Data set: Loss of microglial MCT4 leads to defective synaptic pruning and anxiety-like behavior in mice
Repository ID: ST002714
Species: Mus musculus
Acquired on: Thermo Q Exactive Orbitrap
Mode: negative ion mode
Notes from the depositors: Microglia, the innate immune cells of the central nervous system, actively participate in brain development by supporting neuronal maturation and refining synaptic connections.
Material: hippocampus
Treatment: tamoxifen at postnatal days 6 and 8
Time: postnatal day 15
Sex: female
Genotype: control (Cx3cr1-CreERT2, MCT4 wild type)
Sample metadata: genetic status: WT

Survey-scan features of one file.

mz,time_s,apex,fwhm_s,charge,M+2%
178.944,227,1.4e6,3,-,-
238.911,227,1.2e6,2,-,-
135.893,227,1.0e6,3,1,34
240.907,227,1.0e6,2,-,-
155.000,227,7.1e5,4,-,-
132.899,227,5.1e5,6,-,-
176.948,227,4.9e5,5,-,-
236.915,227,4.7e5,3,-,-
292.899,227,1.8e5,3,-,-
239.911,227,1.7e5,3,-,-
241.906,227,1.4e5,2,-,-
316.889,227,1.3e5,2,-,-
179.943,227,1.3e5,3,1,69
376.855,227,1.3e5,2,-,-
354.851,228,4.3e5,6,1,84
290.903,228,1.1e5,4,-,-
94.979,230,2.5e6,4,-,-
135.893,230,8.7e5,8,-,-
155.000,230,7.3e5,6,-,-
221.121,230,3.6e5,26,-,-
76.968,230,2.1e5,13,-,-
154.974,230,1.9e5,10,-,-
352.856,230,2.2e5,7,1,-
118.925,230,2.0e5,17,1,-
194.905,230,2.4e6,22,-,-
195.905,230,4.0e5,22,1,29
192.910,230,1.2e5,22,-,-
196.901,231,8.5e5,13,-,-
239.077,231,5.1e5,11,-,-
162.892,231,3.4e5,7,-,-
174.040,231,3.4e5,24,-,-
274.879,231,2.5e5,10,-,-
299.098,231,1.4e5,12,-,-
133.013,231,1.3e5,13,1,-
254.900,232,2.4e5,8,-,-
96.968,233,2.2e6,2,-,-
140.985,233,1.3e5,5,-,-
296.828,233,1.1e5,13,-,-
78.957,234,5.0e5,7,-,-
196.894,234,3.7e5,11,-,-
214.858,234,1.1e5,16,-,-
96.968,235,2.3e6,5,-,-
216.853,235,1.1e6,16,-,-
294.831,235,9.7e5,13,-,-
162.892,235,3.8e5,2,-,-
140.010,235,2.5e5,14,-,-
217.853,235,2.4e5,16,1,3
114.933,235,1.6e5,23,-,-
296.820,235,1.4e5,10,-,-
95.979,235,1.3e5,32,-,-
274.872,235,1.2e5,10,-,-
174.946,236,2.6e5,18,-,-
295.831,236,2.4e5,13,-,-
94.979,236,2.1e6,6,-,-
155.000,236,6.4e5,2,-,-
162.892,236,4.6e5,3,-,-
156.894,236,2.7e5,9,-,-
91.029,237,1.7e5,29,-,-
155.000,238,5.9e5,3,-,-
162.892,239,4.8e5,2,-,-
156.894,239,2.9e5,3,-,-
116.927,240,2.5e6,2,-,-
117.927,240,3.4e5,11,-,-
94.979,243,1.2e6,2,-,-
78.957,243,2.9e5,3,-,-
135.893,243,1.4e5,5,-,-
116.927,244,2.5e6,3,-,-
94.979,244,2.0e6,5,-,-
96.968,244,1.4e6,6,1,-
155.000,244,5.5e5,7,-,-
140.985,244,2.2e5,11,-,-
136.890,245,2.8e5,5,-,-
116.927,246,2.2e6,3,-,-
162.892,246,5.2e5,5,-,-
340.795,246,1.4e5,9,1,39
338.794,246,1.1e5,9,-,-
96.968,248,8.2e5,3,-,-
83.023,248,3.8e5,7,-,-
140.985,248,2.5e5,37,-,-
162.892,249,5.1e5,3,-,-
155.000,249,4.7e5,9,-,-
106.039,249,3.9e5,26,1,-
238.869,249,1.3e5,49,-,-
237.870,249,1.2e5,49,-,-
234.871,249,1.0e5,51,-,-
240.870,249,1.7e5,48,-,-
141.015,252,7.3e5,11,1,1
127.000,252,6.9e5,11,1,1
112.984,252,6.0e5,18,1,1
84.989,252,2.2e5,8,-,-
99.005,253,1.4e5,7,1,-
162.892,254,5.4e5,5,-,-
160.891,256,3.8e5,50,-,-
156.894,256,3.3e5,36,-,-
161.893,256,2.2e5,50,-,-
83.023,257,5.9e5,9,-,-
94.979,259,1.6e6,5,-,-
159.893,259,3.6e5,49,-,-
164.894,259,2.1e5,50,-,-
158.892,259,2.1e5,49,-,-
